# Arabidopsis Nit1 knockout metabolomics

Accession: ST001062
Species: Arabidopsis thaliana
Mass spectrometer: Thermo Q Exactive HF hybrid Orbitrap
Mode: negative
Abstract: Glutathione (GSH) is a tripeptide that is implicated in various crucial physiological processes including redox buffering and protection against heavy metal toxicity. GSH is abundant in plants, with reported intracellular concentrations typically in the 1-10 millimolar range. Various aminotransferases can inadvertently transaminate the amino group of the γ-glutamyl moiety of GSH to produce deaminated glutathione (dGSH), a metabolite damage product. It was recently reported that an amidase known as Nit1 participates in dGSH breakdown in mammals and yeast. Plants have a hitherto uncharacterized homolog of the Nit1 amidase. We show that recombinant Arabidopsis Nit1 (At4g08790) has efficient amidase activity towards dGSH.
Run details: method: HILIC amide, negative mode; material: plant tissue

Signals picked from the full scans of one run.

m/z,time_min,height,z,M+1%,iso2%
297.1192,5.65,3.0e5,-,-,-
408.0432,5.65,2.8e5,-,-,-
465.2817,5.66,2.8e5,-,-,-
99.0075,5.66,2.3e6,-,-,-
100.0027,5.66,8.4e5,-,-,-
72.9918,5.66,6.9e5,-,-,-
111.0075,5.67,1.2e6,-,-,-
508.0988,5.67,1.2e6,1,17,10
132.8667,5.67,6.0e5,-,-,-
101.0232,5.67,5.9e5,1,4,-
146.9649,5.67,4.1e5,-,-,-
347.0257,5.67,3.5e5,1,17,-
208.9854,5.67,3.0e5,-,-,-
229.9966,5.67,2.4e5,-,-,-
592.1073,5.67,2.2e5,1,23,-
242.0152,5.67,2.1e5,-,-,-
237.0081,5.67,2.0e5,-,-,-
464.2783,5.68,1.2e6,-,-,-
100.0029,5.68,7.4e5,-,-,-
142.0247,5.68,2.1e5,-,-,-
206.0487,5.69,2.5e5,-,-,-
306.9622,5.70,7.6e5,-,-,-
457.2081,5.70,2.5e5,1,23,-
241.8987,5.70,2.3e5,-,-,-
187.8603,5.71,1.2e6,-,-,-
189.8574,5.71,8.1e5,-,-,-
214.8795,5.71,7.4e5,-,-,-
199.8044,5.71,5.1e5,-,-,-
499.9142,5.71,3.3e5,-,-,-
501.9116,5.71,2.9e5,-,-,-
216.8765,5.71,2.4e5,-,-,-
255.8221,5.71,2.3e5,-,-,-
257.8190,5.71,2.3e5,-,-,-
341.1242,5.72,1.0e6,1,14,-
160.8410,5.72,5.5e5,-,-,-
162.8381,5.72,5.0e5,-,-,-
212.0559,5.72,2.9e5,-,-,-
315.8846,5.72,2.5e5,-,-,-
317.8812,5.72,2.1e5,-,-,-
197.8073,5.73,9.0e5,-,-,-
195.8102,5.73,6.6e5,-,-,-
134.8935,5.73,4.6e5,-,-,-
105.0130,5.74,2.6e6,-,-,-
100.9323,5.74,7.2e5,-,-,-
257.9935,5.74,3.2e5,-,-,-
519.9712,5.74,2.2e5,-,-,-
424.0381,5.74,1.6e6,1,15,-
178.0358,5.74,9.6e5,-,-,-
320.9590,5.74,9.1e5,-,-,-
518.0130,5.74,8.3e5,1,9,18
194.9268,5.74,7.6e5,-,-,-
241.0022,5.74,7.6e5,-,-,-
95.9512,5.74,6.5e5,-,-,-
452.0191,5.74,5.8e5,-,-,-
105.2620,5.74,5.7e5,-,-,-
105.5102,5.74,5.4e5,-,-,-
74.9886,5.74,4.5e5,-,-,-
98.9546,5.74,4.3e5,-,-,-
430.7606,5.74,4.0e5,-,-,-
409.7254,5.74,3.8e5,-,-,-
95.9493,5.74,3.6e5,-,-,-
105.5125,5.74,3.4e5,-,-,-
105.2643,5.74,3.1e5,-,-,-
74.9899,5.74,2.9e5,-,-,-
207.0505,5.74,2.6e5,-,-,-
128.0343,5.75,3.1e6,-,-,-
91.0024,5.75,1.8e6,-,-,-
488.0335,5.75,2.1e5,-,-,-
417.6859,5.76,2.0e5,-,-,-
71.0125,5.77,4.7e5,-,-,-
135.0110,5.78,2.4e5,-,-,-
855.5033,5.78,2.3e5,-,-,-
309.0617,5.79,7.2e5,1,15,-
292.0312,5.79,3.9e5,1,15,-
349.1506,5.79,3.7e5,1,14,-
833.5196,5.80,1.2e6,1,43,15
133.0495,5.80,5.9e5,1,5,-
387.0790,5.80,5.1e5,1,12,-
151.0601,5.80,4.3e5,-,-,-
115.0024,5.80,4.1e5,-,-,-
236.0046,5.80,2.8e6,-,-,-
831.5046,5.80,1.7e6,1,49,-
195.0291,5.80,1.0e6,1,10,-
431.1196,5.80,7.1e5,1,19,-
145.0132,5.80,6.9e5,1,7,-
101.0232,5.80,5.9e5,-,-,-
385.1143,5.80,5.8e5,1,19,-
85.0282,5.80,4.4e5,-,-,-
147.0652,5.80,4.2e5,1,5,-
175.0240,5.80,3.7e5,-,-,-
237.0249,5.80,2.7e5,-,-,-
63.5034,5.80,2.3e5,-,-,-
103.0024,5.81,3.8e5,-,-,-
89.0231,5.82,5.0e5,-,-,-
94.9795,5.82,3.6e5,-,-,-
234.0405,5.82,3.0e5,-,-,-
487.1249,5.83,2.7e6,1,27,4
221.1179,5.83,2.7e5,-,-,-
679.1529,5.83,2.3e5,1,35,-
498.1621,5.84,1.9e6,1,26,5
